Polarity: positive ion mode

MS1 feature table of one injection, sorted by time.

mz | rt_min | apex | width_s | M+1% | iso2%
106.907 | 12.26 | 3.0e1 | 12 | - | -
245.881 | 12.27 | 5.6e1 | 7 | - | -
133.975 | 12.29 | 4.4e1 | 11 | - | -
245.878 | 12.30 | 5.1e1 | 10 | - | -
119.960 | 12.30 | 2.4e1 | 10 | - | -
277.173 | 12.35 | 2.8e1 | 3 | - | -
297.078 | 12.35 | 2.5e1 | 3 | - | -
219.986 | 12.36 | 4.5e1 | 25 | - | -
205.082 | 12.37 | 4.9e1 | 18 | - | -
219.988 | 12.38 | 4.3e1 | 11 | - | -
140.953 | 12.38 | 4.2e1 | 4 | - | -
301.138 | 12.39 | 2.7e1 | 7 | - | -
223.987 | 12.40 | 3.6e1 | 10 | - | -
119.957 | 12.40 | 2.4e1 | 4 | - | -
429.232 | 12.41 | 4.6e1 | 6 | - | -
114.957 | 12.41 | 3.4e1 | 29 | - | -
244.887 | 12.41 | 2.5e1 | 5 | - | -
261.219 | 12.41 | 3.3e1 | 4 | - | -
276.050 | 12.43 | 6.5e1 | 3 | - | -
285.164 | 12.43 | 3.7e1 | 16 | - | -
381.083 | 12.44 | 3.1e1 | 10 | - | -
242.955 | 12.45 | 4.1e1 | 3 | - | -
278.044 | 12.45 | 3.0e1 | 7 | - | -
108.908 | 12.45 | 2.3e1 | 18 | - | -
140.994 | 12.46 | 7.0e1 | 6 | - | -
245.874 | 12.46 | 6.0e1 | 5 | - | -
481.003 | 12.47 | 2.3e1 | 20 | - | -
280.162 | 12.47 | 2.3e1 | 4 | - | -
137.964 | 12.48 | 3.0e1 | 14 | - | -
124.961 | 12.48 | 2.5e1 | 17 | - | -
297.075 | 12.48 | 2.4e1 | 3 | - | -
503.164 | 12.49 | 9.8e1 | 23 | - | -
336.257 | 12.49 | 5.1e1 | 15 | - | -
141.984 | 12.49 | 4.2e1 | 23 | - | -
447.243 | 12.50 | 9.0e1 | 15 | - | -
397.377 | 12.50 | 3.9e1 | 3 | - | -
242.951 | 12.50 | 3.8e1 | 3 | - | -
144.980 | 12.50 | 2.9e1 | 4 | - | -
301.140 | 12.51 | 2.9e1 | 10 | - | -
106.907 | 12.52 | 2.7e1 | 4 | - | -
186.979 | 12.52 | 6.9e1 | 65 | - | -
429.240 | 12.53 | 4.9e1 | 5 | - | -
156.987 | 12.53 | 2.3e1 | 14 | - | -
297.080 | 12.53 | 2.3e1 | 12 | - | -
102.126 | 12.54 | 3.1e1 | 21 | - | -
279.154 | 12.56 | 8.5e1 | 18 | 20 | -
177.052 | 12.56 | 6.8e1 | 65 | - | -
242.953 | 12.56 | 3.8e1 | 14 | - | -
113.015 | 12.56 | 3.4e1 | 3 | - | -
391.277 | 12.56 | 2.9e1 | 11 | - | -
144.979 | 12.57 | 2.7e1 | 5 | - | -
102.091 | 12.57 | 2.4e1 | 6 | - | -
261.216 | 12.58 | 3.7e1 | 3 | - | -
102.129 | 12.58 | 2.5e1 | 3 | - | -
142.986 | 12.60 | 3.6e1 | 4 | - | -
522.351 | 12.60 | 2.8e1 | 9 | - | -
223.988 | 12.63 | 3.6e1 | 4 | - | -
505.163 | 12.63 | 3.6e1 | 14 | - | -
156.986 | 12.64 | 2.9e1 | 18 | - | -
381.075 | 12.65 | 4.0e1 | 15 | - | -
279.154 | 12.66 | 8.3e1 | 9 | - | -
142.990 | 12.66 | 3.8e1 | 18 | - | -
313.906 | 12.66 | 2.5e1 | 4 | - | -
276.050 | 12.67 | 7.5e1 | 13 | - | -
150.025 | 12.67 | 2.7e1 | 7 | - | -
113.014 | 12.68 | 3.7e1 | 4 | - | -
301.139 | 12.68 | 3.0e1 | 4 | - | -
285.165 | 12.69 | 3.4e1 | 4 | - | -
205.085 | 12.70 | 4.2e1 | 10 | - | -
613.475 | 12.71 | 3.0e1 | 14 | - | -
140.950 | 12.72 | 3.3e1 | 9 | - | -
150.028 | 12.72 | 2.3e1 | 6 | - | -
144.984 | 12.73 | 2.8e1 | 2 | - | -
100.954 | 12.74 | 2.5e1 | 5 | - | -
381.081 | 12.74 | 3.0e1 | 4 | - | -
147.932 | 12.75 | 1.0e2 | 30 | - | -
429.232 | 12.75 | 5.0e1 | 22 | - | -
497.242 | 12.75 | 2.4e1 | 8 | - | -
284.905 | 12.76 | 3.2e1 | 14 | - | -
409.269 | 12.77 | 2.6e1 | 9 | - | -
297.078 | 12.78 | 2.4e1 | 6 | - | -
100.960 | 12.79 | 3.0e1 | 3 | - | -
144.976 | 12.79 | 2.3e1 | 5 | - | -
503.159 | 12.80 | 6.7e1 | 10 | - | -
261.220 | 12.80 | 3.3e1 | 9 | - | -
336.251 | 12.80 | 3.1e1 | 4 | - | -
614.467 | 12.80 | 2.4e1 | 4 | - | -
108.904 | 12.81 | 2.5e1 | 9 | - | -
447.244 | 12.83 | 8.2e1 | 19 | - | -
140.993 | 12.83 | 6.7e1 | 6 | - | -
613.476 | 12.83 | 3.6e1 | 11 | - | -
100.955 | 12.83 | 2.3e1 | 4 | - | -
408.260 | 12.85 | 2.4e1 | 5 | - | -
142.986 | 12.85 | 4.2e1 | 7 | - | -
244.882 | 12.85 | 2.6e1 | 4 | - | -
223.984 | 12.86 | 4.2e1 | 13 | - | -
245.878 | 12.89 | 6.5e1 | 10 | - | -
503.167 | 12.89 | 5.5e1 | 7 | - | -
242.951 | 12.89 | 3.3e1 | 7 | - | -
133.975 | 12.90 | 3.4e1 | 12 | - | -
336.257 | 12.90 | 4.5e1 | 17 | - | -
137.963 | 12.91 | 3.0e1 | 29 | - | -
106.907 | 12.91 | 2.3e1 | 18 | - | -
141.984 | 12.92 | 3.4e1 | 10 | - | -
261.217 | 12.92 | 2.9e1 | 3 | - | -
391.277 | 12.93 | 3.0e1 | 14 | - | -
353.263 | 12.95 | 4.8e1 | 5 | - | -
657.278 | 12.95 | 2.7e1 | 8 | - | -
183.958 | 12.96 | 2.5e1 | 7 | - | -
408.262 | 12.96 | 2.4e1 | 6 | - | -
284.906 | 12.98 | 4.5e1 | 18 | - | -
223.981 | 12.98 | 3.2e1 | 5 | - | -
114.074 | 12.98 | 3.1e1 | 7 | - | -
244.879 | 12.98 | 2.5e1 | 6 | - | -
140.994 | 12.99 | 8.0e1 | 4 | - | -
108.514 | 12.99 | 2.8e1 | 23 | - | -
106.906 | 12.99 | 2.6e1 | 18 | - | -
177.050 | 13.00 | 6.7e1 | 3 | - | -
103.958 | 13.01 | 2.3e1 | 22 | - | -
140.951 | 13.02 | 3.7e1 | 5 | - | -
133.931 | 13.03 | 2.9e1 | 19 | - | -
497.253 | 13.03 | 2.4e1 | 4 | - | -
100.958 | 13.04 | 3.1e1 | 12 | - | -
313.901 | 13.04 | 2.3e1 | 10 | - | -
144.976 | 13.06 | 3.2e1 | 5 | - | -
114.955 | 13.06 | 2.6e1 | 3 | - | -
241.885 | 13.06 | 2.6e1 | 4 | - | -
108.906 | 13.06 | 2.6e1 | 28 | - | -
113.017 | 13.06 | 2.3e1 | 5 | - | -
133.973 | 13.07 | 3.3e1 | 13 | - | -
223.986 | 13.08 | 4.5e1 | 11 | - | -
655.385 | 13.10 | 2.6e1 | 4 | - | -
154.965 | 13.10 | 2.4e1 | 4 | - | -
245.880 | 13.11 | 5.5e1 | 7 | - | -
391.275 | 13.11 | 3.1e1 | 10 | - | -
183.960 | 13.12 | 2.8e1 | 14 | - | -
100.956 | 13.12 | 2.6e1 | 2 | - | -
657.292 | 13.15 | 3.1e1 | 5 | - | -
507.328 | 13.15 | 2.5e1 | 15 | - | -
284.903 | 13.16 | 3.9e1 | 6 | - | -
335.250 | 13.16 | 3.9e1 | 7 | - | -
177.053 | 13.17 | 7.0e1 | 12 | - | -
100.960 | 13.17 | 3.1e1 | 2 | - | -
752.509 | 13.17 | 2.3e1 | 2 | - | -
261.218 | 13.19 | 3.3e1 | 14 | - | -
284.909 | 13.19 | 2.8e1 | 4 | - | -
154.963 | 13.19 | 2.3e1 | 10 | - | -
140.993 | 13.20 | 8.0e1 | 4 | - | -
614.477 | 13.20 | 2.4e1 | 12 | - | -
673.273 | 13.21 | 2.8e1 | 4 | 29 | -
114.956 | 13.22 | 3.2e1 | 26 | - | -
114.073 | 13.23 | 2.3e1 | 37 | - | -
354.269 | 13.23 | 8.4e1 | 16 | - | -
141.980 | 13.24 | 4.6e1 | 8 | - | -
144.984 | 13.24 | 2.8e1 | 5 | - | -
297.078 | 13.24 | 2.4e1 | 10 | - | -
640.287 | 13.24 | 2.4e1 | 5 | - | -
656.265 | 13.26 | 2.6e1 | 6 | - | -
133.976 | 13.27 | 3.4e1 | 5 | - | -
497.254 | 13.27 | 3.2e1 | 5 | - | -
659.367 | 13.27 | 2.7e1 | 5 | - | -
639.274 | 13.28 | 5.0e1 | 6 | - | -
613.479 | 13.28 | 3.8e1 | 23 | - | -
245.878 | 13.29 | 6.1e1 | 7 | - | -
657.275 | 13.30 | 4.5e1 | 4 | - | -
183.964 | 13.30 | 2.4e1 | 7 | - | -
142.988 | 13.32 | 4.6e1 | 27 | - | -
425.207 | 13.34 | 2.6e1 | 3 | - | -
497.240 | 13.34 | 2.6e1 | 8 | - | -
261.214 | 13.34 | 2.4e1 | 5 | - | -
673.278 | 13.34 | 2.7e1 | 4 | - | -
640.277 | 13.34 | 2.3e1 | 7 | - | -
140.995 | 13.35 | 5.8e1 | 4 | - | -
145.954 | 13.37 | 7.1e1 | 29 | - | -
657.283 | 13.37 | 5.6e1 | 24 | - | -
617.417 | 13.37 | 3.0e1 | 5 | - | -
607.271 | 13.37 | 2.3e1 | 6 | - | -
133.930 | 13.38 | 2.3e1 | 14 | - | -
140.992 | 13.39 | 7.8e1 | 14 | - | -
223.985 | 13.39 | 3.8e1 | 10 | - | -
655.269 | 13.39 | 5.4e1 | 9 | - | -
133.972 | 13.40 | 3.1e1 | 8 | - | -
392.278 | 13.40 | 3.0e1 | 5 | - | -
616.403 | 13.40 | 2.9e1 | 4 | - | -
245.878 | 13.42 | 6.0e1 | 14 | - | -
671.255 | 13.42 | 2.4e1 | 6 | - | -
425.203 | 13.42 | 2.4e1 | 7 | - | -
732.550 | 13.43 | 2.3e1 | 4 | 61 | -
689.278 | 13.43 | 2.3e1 | 16 | - | -
607.289 | 13.44 | 2.9e1 | 3 | - | -
137.964 | 13.44 | 2.5e1 | 14 | - | -
599.406 | 13.45 | 4.0e1 | 12 | - | -
656.278 | 13.46 | 3.1e1 | 7 | - | -
140.986 | 13.47 | 8.8e1 | 4 | - | -
383.249 | 13.47 | 2.3e1 | 9 | - | -
673.279 | 13.48 | 3.2e1 | 6 | - | -
657.293 | 13.49 | 4.8e1 | 5 | - | -
199.168 | 13.49 | 2.6e1 | 8 | - | -
383.256 | 13.49 | 2.5e1 | 3 | - | -
639.272 | 13.50 | 7.1e1 | 16 | 43 | -
